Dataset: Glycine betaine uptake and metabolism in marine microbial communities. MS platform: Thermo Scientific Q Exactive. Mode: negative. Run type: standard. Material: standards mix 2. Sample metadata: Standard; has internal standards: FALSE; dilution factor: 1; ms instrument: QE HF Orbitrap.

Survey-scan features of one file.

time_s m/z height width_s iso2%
1091 156.9423 1.4e5 19 -
1091 146.0351 1.3e5 16 -
1092 61.0168 7.9e5 6 -
1092 91.0290 7.2e5 10 -
1092 122.0349 4.4e5 11 -
1092 175.0619 3.3e5 16 -
1092 189.0777 2.2e5 14 -
1092 198.0781 1.6e5 6 -
1092 87.0189 1.6e5 32 -
1093 61.0047 2.9e5 22 -
1093 100.0393 1.1e5 8 -
1093 138.0188 1.1e5 12 -
1093 63.9995 1.4e5 6 -
1093 80.0106 1.1e5 8 -
1095 102.0266 1.2e5 18 -
1095 199.1700 1.2e5 21 -
1096 112.9981 1.2e5 13 -
1098 109.9409 2.6e5 103 -
1099 76.9902 7.2e5 266 -
1099 60.9572 1.8e5 7 -
1099 156.9423 1.5e5 12 -
1100 227.9829 1.5e5 5 -
1100 238.9486 1.5e5 12 -
1102 103.0390 2.4e5 5 -
1104 97.0396 1.9e5 11 -
1105 192.9718 1.9e5 71 -
1105 91.0291 8.1e5 5 -
1105 65.0134 6.2e5 6 -
1105 68.0130 6.1e5 6 -
1105 60.9788 2.4e5 30 -
1105 96.0080 1.8e5 36 -
1105 114.0186 1.2e5 17 -
1106 157.0512 4.6e5 9 -
1106 186.0779 3.4e5 7 -
1107 272.9243 1.2e5 10 -
1108 60.9567 3.0e5 27 -
1108 210.9739 1.3e5 6 -
1108 87.0188 1.2e5 9 -
1108 89.0232 1.2e5 16 -
1109 121.0509 8.3e5 5 -
1109 136.0506 6.7e5 5 -
1109 150.0664 5.6e5 7 -
1109 159.0668 5.2e5 7 -
1109 130.0401 4.6e5 10 -
1109 133.0510 4.1e5 15 -
1109 93.0083 3.5e5 18 -
1109 172.0622 3.1e5 19 -
1109 149.0460 3.0e5 22 -
1109 111.0553 2.8e5 8 -
1109 189.0776 2.5e5 8 -
1109 146.0715 2.5e5 15 -
1109 144.0559 2.4e5 33 -
1109 119.0241 2.3e5 17 -
1109 137.0347 2.1e5 19 -
1109 161.0460 2.0e5 13 -
1109 216.0888 1.7e5 11 -
1109 201.0779 1.4e5 10 -
1110 60.9667 3.8e5 17 -
1110 227.9877 2.2e5 32 -
1111 129.0911 1.7e5 19 -
1111 198.9556 9.5e4 10 -
1113 112.9982 1.8e5 19 -
1113 168.9604 1.1e5 9 -
1114 213.0731 1.6e5 34 -
1114 249.9702 1.1e5 6 -
1114 214.0797 1.1e5 18 -
1114 238.9486 1.1e5 6 -
1116 256.2365 2.0e5 83 -
1117 134.0350 6.2e5 6 -
1117 61.0170 6.1e5 9 -
1117 163.0618 6.0e5 6 -
1117 118.0400 5.3e5 12 -
1117 161.0461 1.7e5 6 -
1117 165.0187 1.5e5 23 -
1118 210.0592 1.4e5 23 -
1118 72.0080 1.8e5 13 -
1121 199.1699 1.2e5 22 -
1122 61.0360 2.7e5 10 -
1124 213.0730 1.6e5 23 -
1125 60.9729 1.5e5 6 -
1126 75.9934 6.8e5 415 -
1126 339.9046 1.5e5 19 -
1127 60.8696 7.9e5 12 -
1127 60.9570 2.2e5 6 -
1129 60.9567 3.6e5 36 -
1129 129.0547 1.7e5 104 -
1129 238.9486 1.4e5 11 -
1130 72.0079 1.3e5 6 -
1131 66.0086 3.3e5 25 -
1131 138.0664 2.9e5 16 -
1131 65.9973 2.8e5 13 -
1131 97.0396 2.5e5 19 -
1131 146.0715 1.9e5 6 -
1131 140.0457 1.2e5 10 -
1132 187.0620 2.1e5 14 -
1132 198.0782 1.7e5 10 -
1132 215.0740 1.7e5 60 -
1132 114.0186 1.4e5 26 -
1133 207.9531 1.2e5 13 -
1134 118.0400 6.0e5 5 -
